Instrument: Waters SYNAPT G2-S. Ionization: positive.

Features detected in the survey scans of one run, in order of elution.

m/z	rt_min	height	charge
941.5198	9.37	1.2e4	1
897.4947	9.37	1.2e4	1
980.5902	9.37	1.0e4	1
957.4915	9.37	9.6e3	-
913.4684	9.37	9.0e3	-
381.1086	9.37	8.6e3	-
985.5464	9.37	7.8e3	-
501.7902	9.37	7.6e3	-
562.3555	9.37	7.3e3	-
571.4263	9.37	6.9e3	2
271.2047	9.37	6.3e3	-
163.0750	9.37	5.3e3	-
603.9066	9.37	5.2e3	2
105.0699	9.37	3.5e3	-
399.2493	9.40	8.4e5	1
421.2312	9.40	4.6e5	1
496.3379	9.40	2.4e5	1
437.2050	9.40	1.1e5	-
299.1608	9.40	7.6e4	-
804.4852	9.40	2.3e4	1
848.5114	9.40	2.2e4	1
809.4415	9.40	1.9e4	1
853.4671	9.40	1.7e4	1
825.4163	9.40	1.2e4	-
869.4415	9.40	1.2e4	-
709.4260	9.40	1.1e4	-
576.4101	9.40	1.1e4	-
313.2343	9.40	9.8e3	-
581.3642	9.40	8.1e3	1
743.4338	9.40	7.3e3	-
620.4340	9.40	6.3e3	-
787.4604	9.40	5.9e3	-
269.2080	9.40	5.2e3	-
249.2203	9.40	4.9e3	-
478.3269	9.40	4.9e3	-
231.2099	9.40	3.5e3	-
335.1245	9.43	1.5e5	1
351.0981	9.43	3.9e4	-
716.4336	9.43	2.7e4	1
760.4596	9.43	2.5e4	1
405.2582	9.43	2.2e4	-
672.4084	9.43	2.2e4	1
721.3897	9.43	2.2e4	1
677.3633	9.43	2.0e4	1
765.4152	9.43	1.9e4	1
449.2856	9.43	1.5e4	-
276.0522	9.43	1.4e4	-
737.3631	9.43	1.4e4	-
493.3110	9.43	1.3e4	-
781.3889	9.43	1.2e4	1
532.3840	9.43	1.1e4	1
693.3371	9.43	1.0e4	-
655.3824	9.43	9.3e3	1
699.4074	9.43	9.3e3	-
611.3556	9.43	8.7e3	-
278.0477	9.43	5.5e3	-
361.2338	9.43	4.7e3	-
563.4150	9.43	3.0e3	-
589.3116	9.48	2.8e4	-
584.3574	9.48	2.4e4	-
633.3376	9.48	2.2e4	1
628.3828	9.48	2.0e4	-
388.3921	9.48	1.9e4	-
545.2850	9.48	1.6e4	-
567.3302	9.48	1.0e4	-
649.3112	9.48	9.2e3	-
177.1633	9.48	9.2e3	-
325.2130	9.48	8.8e3	-
581.8938	9.48	6.5e3	-
501.2597	9.48	6.1e3	-
275.2356	9.48	4.8e3	-
540.9003	9.48	4.4e3	-
1101.7240	9.48	3.6e3	1
1085.7493	9.48	3.4e3	1
257.2256	9.48	3.0e3	-
480.1885	9.48	2.9e3	-
579.4260	9.48	2.8e3	-
340.3926	9.51	1.5e5	-
522.3535	9.51	1.4e5	1
263.2359	9.51	1.5e4	-
551.8910	9.51	1.0e4	2
341.2077	9.51	9.5e3	-
245.2258	9.51	6.4e3	-
559.8804	9.51	6.2e3	2
337.1664	9.51	5.7e3	-
233.1531	9.51	3.3e3	-
1080.7928	9.51	3.2e3	1
543.3777	9.51	2.8e3	-
301.1400	9.55	1.1e5	-
149.0231	9.55	7.8e4	1
386.3979	9.55	4.3e4	-
273.1838	9.55	1.4e4	-
835.4992	9.55	1.1e4	-
371.1004	9.55	8.5e3	-
554.3694	9.55	4.5e3	2
281.0505	9.55	4.3e3	-
562.8587	9.55	3.5e3	-
521.3650	9.55	2.9e3	-
482.3586	9.58	8.1e4	1
245.1893	9.58	1.0e4	-
